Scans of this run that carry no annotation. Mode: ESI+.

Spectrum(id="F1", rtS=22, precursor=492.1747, peak_mz=[199.0587, 152.0545, 151.0597, 150.0582, 148.0804, 147.1149, 147.0773, 135.0255, 134.0343, 133.0656, 133.0311, 130.0501, 118.0872, 112.0503, 106.0493, 104.0525, 102.0542], rel_int=[3, 8, 5, 100, 4, 3, 4, 4, 4, 3, 62, 4, 3, 14, 4, 47, 8])

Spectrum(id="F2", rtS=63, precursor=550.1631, peak_mz=[387.0855, 386.0865, 385.0857, 384.0871, 383.2371, 368.0743, 367.0706, 343.0995, 339.0793, 323.0868, 319.0903, 257.0017, 254.9998, 239.0181, 238.0175, 236.0189, 232.0337, 223.0179, 222.0207, 220.0048, 196.0230, 193.9888, 192.0122, 191.0385, 189.9919, 180.0144, 178.0134, 177.0184, 176.0149, 165.9720, 164.0157, 149.0054, 133.9824, 120.0816, 112.0503, 91.0569], rel_int=[9, 27, 100, 10, 7, 7, 35, 14, 45, 8, 7, 10, 26, 10, 50, 11, 7, 12, 48, 17, 11, 7, 11, 12, 7, 7, 19, 7, 47, 7, 13, 7, 7, 21, 13, 8])

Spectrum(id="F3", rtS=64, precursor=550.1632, peak_mz=[387.0866, 386.0905, 385.0856, 383.0883, 368.0730, 367.0699, 340.0776, 339.0768, 337.0885, 325.0922, 323.0878, 264.0741, 255.0058, 238.0170, 237.0205, 236.0248, 227.0655, 223.0164, 222.0192, 220.0080, 192.0095, 179.0232, 178.0169, 177.0128, 176.0158, 174.0197, 166.9853, 166.0882, 149.0045, 120.0802, 113.0527, 112.0500, 108.0867, 95.0869, 89.9673, 88.9686], rel_int=[25, 22, 100, 13, 18, 46, 15, 54, 10, 8, 14, 9, 12, 68, 12, 10, 10, 13, 46, 21, 16, 11, 20, 10, 55, 9, 8, 16, 11, 37, 9, 9, 8, 12, 10, 9])

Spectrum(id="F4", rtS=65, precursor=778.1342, peak_mz=[614.0583, 613.0584, 503.0298, 502.0323, 501.0285, 483.0183, 464.9904, 453.0116, 448.0349, 388.0097, 387.0004, 368.9973, 353.9905, 308.0870, 308.0345, 307.0351, 290.0243, 289.0219, 227.0649, 195.0030, 179.0474, 176.9930, 167.0875, 166.0865, 149.0600, 131.0488, 122.0947, 121.0838, 120.0804, 118.0683, 116.0461, 113.0344, 107.0486, 103.0520, 97.0359, 96.0120], rel_int=[6, 22, 4, 11, 34, 11, 7, 5, 5, 8, 17, 5, 5, 5, 5, 32, 11, 100, 6, 9, 7, 6, 18, 90, 11, 7, 5, 13, 63, 4, 4, 5, 5, 5, 5, 7])

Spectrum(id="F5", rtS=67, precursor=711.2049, peak_mz=[385.0841, 167.0890, 166.0865, 149.0602, 121.0833, 120.0807], rel_int=[8, 15, 100, 4, 4, 44])

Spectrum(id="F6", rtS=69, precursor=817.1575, peak_mz=[695.0173, 654.0876, 653.2168, 653.0792, 652.0768, 540.0504, 483.0445, 427.0356, 426.0188, 346.0554, 228.0671, 227.0664, 176.9937, 166.0883, 153.0588, 152.0563, 136.0609, 135.0309], rel_int=[3, 6, 3, 12, 43, 11, 3, 3, 5, 5, 4, 24, 11, 4, 8, 100, 4, 4])

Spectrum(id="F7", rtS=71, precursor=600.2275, peak_mz=[472.0883, 468.9958, 457.1237, 451.7990, 440.1454, 403.9640, 348.1227, 342.9786, 341.2296, 335.0579, 330.0253, 326.0064, 324.1208, 319.9817, 313.0555, 232.9877, 219.0240, 192.9761, 192.0710, 184.0578, 174.9741, 168.0982, 167.0902, 166.1304, 166.0858, 152.0569, 150.0628, 149.0620, 145.0488, 131.0452, 121.0831, 120.0805, 119.0793, 107.9936, 107.0493, 103.0561], rel_int=[6, 5, 6, 4, 4, 4, 3, 4, 4, 5, 4, 4, 5, 4, 3, 4, 5, 3, 4, 4, 4, 7, 18, 6, 94, 11, 3, 18, 4, 5, 19, 100, 5, 4, 5, 4])

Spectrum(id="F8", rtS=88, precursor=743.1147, peak_mz=[623.0307, 622.0281, 540.0058, 122.0956, 105.0708], rel_int=[13, 100, 5, 14, 13])

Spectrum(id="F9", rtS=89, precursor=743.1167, peak_mz=[623.0311, 622.0286, 540.0059, 122.0956, 105.0700], rel_int=[14, 100, 4, 14, 13])

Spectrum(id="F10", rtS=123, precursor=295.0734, peak_mz=[285.0705, 283.0531, 269.1384, 268.0956, 248.9773, 244.9496, 238.9651, 215.9423, 212.0737, 210.9922, 193.9663, 180.0658, 178.9656, 177.0926, 175.0715, 172.9548, 165.9743, 161.0143, 157.9908, 157.0964, 153.0468, 152.0558, 150.9092, 143.1561, 137.0933, 136.9283, 136.0297, 135.0277, 132.1085, 112.0503, 110.0373, 98.0312, 97.0283, 95.0244, 82.9576, 57.8992], rel_int=[4, 4, 4, 4, 4, 7, 6, 4, 4, 4, 4, 5, 4, 5, 5, 5, 4, 4, 6, 4, 7, 100, 4, 6, 6, 4, 4, 42, 6, 84, 11, 11, 18, 9, 5, 5])

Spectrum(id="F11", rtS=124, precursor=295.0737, peak_mz=[153.0575, 152.0565, 136.0350, 135.0302, 124.0416, 113.0541, 112.0503, 110.0354, 98.0304, 97.0288, 95.0235, 94.0394], rel_int=[14, 100, 6, 17, 4, 5, 65, 5, 3, 10, 10, 3])

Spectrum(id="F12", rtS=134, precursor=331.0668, peak_mz=[251.9355, 199.0196, 193.0013, 184.9818, 180.0287, 173.0362, 169.0585, 168.9981, 164.0640, 164.0105, 161.0662, 158.0911, 156.0775, 153.0862, 153.0591, 153.0423, 152.0566, 151.0368, 148.0337, 145.0491, 142.0759, 140.0403, 139.0870, 137.0608, 136.0617, 136.0353, 135.0309, 129.1011, 125.0593, 114.9351, 113.0732, 110.0364, 106.0663, 100.0179, 97.0299, 81.0312], rel_int=[4, 4, 5, 7, 4, 4, 7, 4, 4, 5, 6, 6, 5, 5, 8, 9, 86, 5, 4, 4, 4, 7, 4, 5, 100, 5, 20, 7, 8, 6, 6, 5, 6, 4, 5, 6])

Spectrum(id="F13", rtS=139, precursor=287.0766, peak_mz=[137.0620, 136.0615, 119.0343, 113.0538, 112.0505, 97.0302, 95.0242], rel_int=[6, 100, 6, 4, 64, 13, 8])

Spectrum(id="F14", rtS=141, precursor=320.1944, peak_mz=[306.0349, 279.1618, 251.1475, 241.0382, 231.8762, 226.1762, 225.1684, 220.1130, 211.9927, 198.9773, 197.0858, 195.1100, 191.1246, 186.1219, 183.1457, 177.0900, 166.0599, 165.0611, 164.1173, 155.0919, 152.9631, 151.0998, 136.1103, 136.0614, 129.1001, 121.9124, 121.0402, 119.0352, 111.0741, 111.0566, 110.0914, 110.0709, 110.0253, 84.0763, 83.0625, 81.0329], rel_int=[7, 6, 8, 7, 6, 7, 7, 7, 6, 9, 6, 9, 6, 10, 6, 6, 7, 8, 7, 6, 11, 7, 7, 100, 7, 6, 8, 16, 6, 9, 9, 31, 9, 8, 7, 9])

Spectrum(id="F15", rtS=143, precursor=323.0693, peak_mz=[311.1975, 305.7080, 286.1694, 286.1155, 275.1013, 274.1919, 240.1438, 237.1429, 224.1474, 211.1115, 207.1169, 197.8934, 193.1033, 189.9855, 185.9754, 171.0019, 168.1254, 164.1632, 157.0077, 156.9803, 156.0773, 155.0778, 154.9293, 152.0623, 139.0888, 137.0578, 136.0627, 132.9715, 129.1023, 119.0360, 112.0900, 112.0533, 110.0710, 97.0415, 94.0408, 84.0478], rel_int=[8, 8, 6, 6, 9, 8, 6, 6, 6, 8, 8, 7, 11, 8, 7, 7, 10, 6, 7, 14, 7, 6, 8, 6, 7, 9, 100, 7, 12, 17, 7, 19, 15, 9, 9, 11])

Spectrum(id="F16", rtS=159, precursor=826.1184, peak_mz=[624.0328, 623.0305, 622.0289, 205.0973, 189.0733, 188.0705], rel_int=[3, 13, 100, 24, 5, 44])

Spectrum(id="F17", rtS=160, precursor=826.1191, peak_mz=[623.0299, 622.0294, 205.0971, 189.0737, 188.0708], rel_int=[16, 100, 19, 5, 40])

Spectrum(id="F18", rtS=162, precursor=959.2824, peak_mz=[756.2235, 755.1915, 698.1138, 594.2161, 571.1361, 551.7125, 551.0997, 544.1864, 535.5013, 439.0705, 435.9484, 421.0756, 327.1061, 327.0450, 289.1606, 245.0748, 230.0622, 227.0647, 207.0971, 206.1037, 206.0395, 205.0966, 204.8994, 195.0173, 189.0706, 188.0700, 187.8701, 181.0490, 170.0593, 147.1132, 147.0662, 146.0586, 133.0471, 130.0619, 127.0388, 113.0312], rel_int=[5, 8, 4, 6, 6, 5, 9, 4, 5, 12, 5, 5, 5, 6, 5, 9, 5, 18, 4, 21, 6, 100, 4, 6, 19, 91, 5, 4, 7, 6, 4, 17, 5, 4, 5, 5])

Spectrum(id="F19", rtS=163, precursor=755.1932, peak_mz=[695.1277, 692.1937, 623.0452, 622.0214, 608.1491, 539.8536, 487.0779, 485.0858, 473.1908, 463.0829, 460.1122, 414.1988, 332.0368, 283.0163, 280.0703, 245.0709, 227.0624, 212.0973, 206.0998, 205.0956, 193.0922, 190.0820, 189.0737, 188.0701, 185.0573, 170.0616, 162.0550, 159.1011, 146.0603, 138.0869, 132.0782, 131.0684, 120.0440, 117.0572, 113.0371, 97.0278], rel_int=[5, 4, 4, 8, 4, 4, 9, 5, 5, 4, 5, 5, 4, 5, 5, 4, 20, 8, 6, 52, 5, 5, 15, 100, 5, 5, 4, 7, 8, 4, 9, 4, 8, 8, 7, 8])

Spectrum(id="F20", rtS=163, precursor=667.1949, peak_mz=[519.0471, 466.1154, 465.1056, 464.1057, 463.1040, 462.1149, 447.0830, 446.0784, 445.0837, 429.0512, 422.6626, 417.0994, 404.0880, 402.0901, 401.7652, 384.0231, 372.0967, 334.0404, 317.0261, 277.0255, 272.1543, 261.0100, 259.0173, 231.0246, 217.9924, 206.0977, 205.0981, 204.9720, 203.0111, 188.0702, 175.1212, 162.0546, 158.1233, 131.0752, 130.0642, 115.0544], rel_int=[11, 12, 21, 19, 100, 17, 15, 28, 13, 13, 12, 19, 16, 11, 10, 11, 12, 13, 22, 29, 11, 26, 19, 19, 11, 10, 12, 10, 22, 41, 11, 12, 10, 13, 19, 11])

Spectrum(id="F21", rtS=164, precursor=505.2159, peak_mz=[206.1021, 205.0971, 190.0737, 189.0740, 188.0711, 187.1052, 159.0910, 146.0609, 144.0820, 118.0645], rel_int=[7, 25, 4, 15, 100, 3, 5, 12, 4, 6])

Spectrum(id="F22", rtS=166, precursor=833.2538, peak_mz=[447.1369, 206.0997, 205.0970, 189.0736, 188.0706, 159.0945, 146.0591, 144.0759], rel_int=[3, 12, 77, 13, 100, 3, 9, 4])

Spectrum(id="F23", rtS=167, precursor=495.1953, peak_mz=[362.9601, 279.0655, 233.9884, 228.0901, 205.0977, 190.0750, 189.0747, 188.0706, 170.0637, 159.0901, 147.0595, 146.0603, 144.0795, 130.0574, 129.0554, 118.0677, 99.0458, 83.0555], rel_int=[3, 4, 3, 4, 17, 4, 13, 100, 6, 10, 3, 19, 4, 4, 7, 3, 3, 3])

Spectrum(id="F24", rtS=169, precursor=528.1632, peak_mz=[324.1102, 260.0647, 220.0021, 206.1017, 205.0945, 190.0759, 189.0742, 188.0704, 179.0480, 170.0688, 159.0950, 150.1262, 147.0605, 146.0586, 144.0791, 143.1085, 142.0899, 132.0799], rel_int=[4, 5, 3, 8, 36, 4, 16, 100, 3, 4, 4, 4, 5, 18, 4, 3, 3, 7])

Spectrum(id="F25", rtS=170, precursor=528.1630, peak_mz=[206.1040, 205.0970, 189.0729, 188.1107, 188.0703, 170.0591, 159.0939, 147.0591, 146.0591, 144.0791, 144.0424, 132.0811], rel_int=[7, 17, 15, 3, 100, 3, 5, 3, 21, 4, 3, 3])

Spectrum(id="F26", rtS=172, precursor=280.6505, peak_mz=[276.1390, 274.1259, 248.1476, 246.1388, 229.1070, 223.1479, 203.1101, 201.0429, 195.0872, 195.0227, 191.9417, 188.0754, 179.1038, 178.0595, 167.0927, 165.0873, 162.9627, 159.0998, 153.9975, 152.9629, 151.0655, 146.0635, 144.9530, 139.0488, 129.1044, 129.0637, 128.1021, 127.0868, 123.0720, 122.0696, 112.0835, 111.0775, 110.0713, 105.0691, 93.0448, 86.0962], rel_int=[12, 30, 14, 11, 10, 9, 10, 11, 14, 14, 10, 18, 9, 9, 19, 9, 10, 12, 9, 11, 9, 21, 12, 9, 24, 9, 9, 14, 11, 15, 10, 10, 100, 10, 24, 12])

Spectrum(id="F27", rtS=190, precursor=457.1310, peak_mz=[457.1327, 448.3320, 442.1270, 412.7313, 408.2396, 393.9326, 369.0275, 361.0156, 317.0846, 285.0941, 274.1360, 266.9944, 265.2643, 265.0215, 257.0643, 247.9588, 229.0720, 215.9862, 203.0367, 195.9514, 185.0925, 182.0028, 169.0591, 163.0365, 161.0017, 154.0396, 153.0467, 145.0489, 142.9968, 142.0887, 142.0611, 136.0663, 122.0706, 118.0834, 113.0203, 99.0438], rel_int=[100, 7, 6, 6, 7, 8, 15, 6, 7, 6, 6, 7, 8, 7, 6, 7, 11, 6, 6, 7, 8, 6, 8, 9, 7, 7, 6, 6, 8, 6, 8, 7, 6, 8, 6, 10])

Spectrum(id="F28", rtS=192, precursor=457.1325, peak_mz=[457.1315, 343.1720, 339.1945, 334.0871, 327.0390, 326.0888, 325.0978, 317.0816, 308.0592, 307.0758, 300.9707, 296.0582, 289.0829, 288.0392, 265.9935, 233.0364, 229.0694, 223.0029, 212.1086, 189.0385, 181.0812, 177.0662, 173.1145, 173.0464, 169.0899, 168.0068, 162.0323, 155.0348, 142.0520, 141.0514, 118.9428, 114.9499, 114.0415, 113.0203, 111.0734, 109.0313], rel_int=[100, 7, 7, 6, 6, 6, 15, 17, 5, 5, 8, 7, 7, 7, 6, 6, 6, 6, 6, 6, 6, 6, 6, 5, 6, 8, 17, 12, 6, 9, 8, 7, 10, 7, 5, 10])

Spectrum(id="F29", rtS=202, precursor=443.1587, peak_mz=[443.1564, 354.1337, 341.1708, 327.1957, 290.9551, 286.1590, 282.1158, 281.1901, 281.1063, 264.0816, 250.1362, 246.0741, 221.8905, 217.0011, 207.1081, 203.0449, 199.0343, 191.0447, 189.0055, 185.0626, 177.0845, 173.0436, 169.1348, 165.0749, 163.0440, 160.0403, 149.0973, 148.0901, 144.0789, 124.0864, 123.0783, 122.0707, 121.0313, 112.0512, 110.9706, 107.0616], rel_int=[39, 4, 5, 6, 4, 5, 11, 5, 100, 5, 6, 5, 5, 5, 4, 4, 5, 4, 4, 4, 4, 4, 5, 7, 5, 13, 4, 5, 5, 6, 68, 70, 6, 6, 4, 4])

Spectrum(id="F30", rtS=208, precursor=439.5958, peak_mz=[420.0772, 386.8882, 359.6603, 347.1848, 338.1111, 336.8656, 333.7526, 322.0658, 313.2174, 312.2083, 309.9953, 287.9751, 252.1182, 251.1404, 248.9535, 194.0549, 189.1286, 183.1498, 181.0543, 180.1004, 175.1293, 164.0512, 163.0425, 162.0705, 156.0325, 152.0544, 137.0624, 136.0609, 133.0563, 115.0884, 113.0507, 112.0495, 109.0666, 98.0292, 97.0321, 95.0209], rel_int=[11, 7, 7, 8, 7, 8, 10, 8, 8, 8, 8, 8, 12, 12, 11, 8, 10, 7, 8, 9, 7, 7, 13, 7, 8, 25, 8, 100, 7, 10, 12, 98, 10, 16, 28, 8])

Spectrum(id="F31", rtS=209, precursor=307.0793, peak_mz=[153.0410, 152.0567, 150.0766, 137.0628, 136.0615, 136.0311, 135.0304, 134.0467, 119.0350, 110.0357, 97.0293], rel_int=[10, 100, 5, 9, 91, 5, 37, 3, 5, 8, 8])

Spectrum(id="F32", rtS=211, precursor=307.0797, peak_mz=[153.0599, 153.0392, 152.0568, 137.0637, 136.0612, 136.0339, 135.0297, 134.0475, 120.0798, 119.0348, 110.0347, 107.0356, 97.0300], rel_int=[9, 15, 100, 9, 92, 7, 43, 3, 4, 4, 5, 3, 11])

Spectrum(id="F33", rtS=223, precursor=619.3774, peak_mz=[619.3771, 558.0148, 541.0086, 540.0059, 520.8127, 520.3076, 512.2977, 493.9993, 478.9817, 477.9879, 475.9922, 457.9824, 455.9871, 415.9708, 413.9770, 393.9709, 391.9773, 373.9646, 371.9663, 354.9455, 353.9556, 352.9555, 351.9597, 336.9494, 333.9524, 331.9549, 329.9587, 311.9472, 291.9368, 289.9440, 274.9288, 269.9370, 245.9390, 204.9722, 171.1487, 125.9915], rel_int=[28, 41, 8, 100, 8, 9, 6, 5, 7, 39, 19, 13, 25, 14, 19, 21, 6, 6, 5, 7, 8, 6, 14, 6, 6, 19, 5, 7, 7, 7, 6, 8, 5, 6, 11, 8])

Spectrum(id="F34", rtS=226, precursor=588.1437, peak_mz=[584.5474, 531.2261, 514.0084, 494.0026, 480.3508, 421.2697, 420.2419, 369.1569, 342.1045, 329.0133, 323.1480, 315.0465, 300.0857, 298.0966, 283.1665, 259.1262, 254.0953, 250.0849, 241.1245, 237.1673, 217.1287, 198.1283, 180.0918, 178.0570, 156.0474, 152.0626, 143.0704, 138.0658, 137.0624, 136.0610, 129.1013, 112.0752, 110.0740, 103.0349, 102.0503, 98.0331], rel_int=[10, 12, 9, 10, 10, 10, 9, 9, 10, 10, 8, 8, 10, 12, 9, 15, 8, 9, 9, 8, 9, 12, 9, 9, 9, 9, 9, 8, 13, 100, 8, 10, 8, 8, 8, 8])

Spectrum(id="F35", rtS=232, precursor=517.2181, peak_mz=[218.0998, 217.0972, 145.0834, 144.0810], rel_int=[10, 63, 13, 100])

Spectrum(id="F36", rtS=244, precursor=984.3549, peak_mz=[984.3523, 822.3058, 501.1602, 340.1081, 339.1070, 323.1513, 322.1501, 321.1004, 304.1367, 286.1279, 195.0658, 178.0584, 177.0548, 161.0991, 160.0973, 145.0292, 143.0863, 142.0854, 125.0595, 117.0318], rel_int=[28, 4, 5, 4, 26, 6, 33, 5, 4, 4, 3, 5, 100, 7, 82, 11, 5, 35, 11, 4])

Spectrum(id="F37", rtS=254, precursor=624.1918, peak_mz=[622.0278, 558.0156, 540.0041, 477.9882, 475.9931, 455.9872, 393.9698, 321.0980, 178.0572, 177.0544, 145.0278, 124.0382], rel_int=[100, 5, 13, 7, 4, 3, 3, 4, 7, 62, 12, 5])

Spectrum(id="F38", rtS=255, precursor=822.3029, peak_mz=[822.3011, 339.1065, 323.1552, 322.1485, 321.0982, 304.1355, 195.0644, 178.0581, 177.0550, 161.1012, 160.0966, 145.0274, 143.0885, 142.0857, 125.0595], rel_int=[21, 21, 4, 20, 8, 5, 3, 12, 100, 7, 66, 8, 4, 45, 14])

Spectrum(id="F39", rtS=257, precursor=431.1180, peak_mz=[326.0373, 325.0392, 307.0189, 262.0784, 248.9953, 246.9890, 237.0754, 234.9895, 222.9918, 219.1349, 216.9827, 216.1368, 200.9691, 199.1780, 199.1066, 198.9716, 197.1239, 192.9949, 187.1434, 185.1634, 183.1526, 164.0407, 163.0391, 157.1322, 154.0332, 145.0301, 142.1284, 135.0431, 133.0587, 130.0494, 129.0998, 120.0785, 116.0685, 110.0715, 86.0980, 84.0831], rel_int=[12, 13, 9, 5, 5, 7, 5, 8, 6, 11, 6, 5, 6, 6, 5, 8, 12, 5, 12, 10, 9, 7, 100, 9, 5, 10, 8, 10, 6, 7, 5, 10, 6, 7, 9, 5])

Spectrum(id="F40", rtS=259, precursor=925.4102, peak_mz=[524.2653, 523.2582, 522.2553, 505.2288, 504.2428, 406.1781, 405.1754, 388.1494, 375.1862, 358.1578, 357.1789, 277.1367, 276.1335, 260.1083, 259.1071, 258.1062, 248.1395, 247.1284, 242.0817, 230.1201, 229.1193, 186.0887, 165.1008, 121.0846, 120.0796], rel_int=[5, 22, 58, 8, 6, 12, 35, 4, 9, 3, 5, 17, 100, 3, 14, 5, 10, 10, 5, 5, 16, 3, 25, 6, 34])

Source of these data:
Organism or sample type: Solanum tuberosum
MS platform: maXis Impact
Study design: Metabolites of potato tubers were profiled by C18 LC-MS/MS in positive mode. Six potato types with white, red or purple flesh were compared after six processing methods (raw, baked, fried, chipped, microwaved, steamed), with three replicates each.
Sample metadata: treatment: Microwaved; method: C18 reversed-phase, positive polarity, maXis Impact; strain: Russet Burbank; material: potato tuber; flesh color: White
Study: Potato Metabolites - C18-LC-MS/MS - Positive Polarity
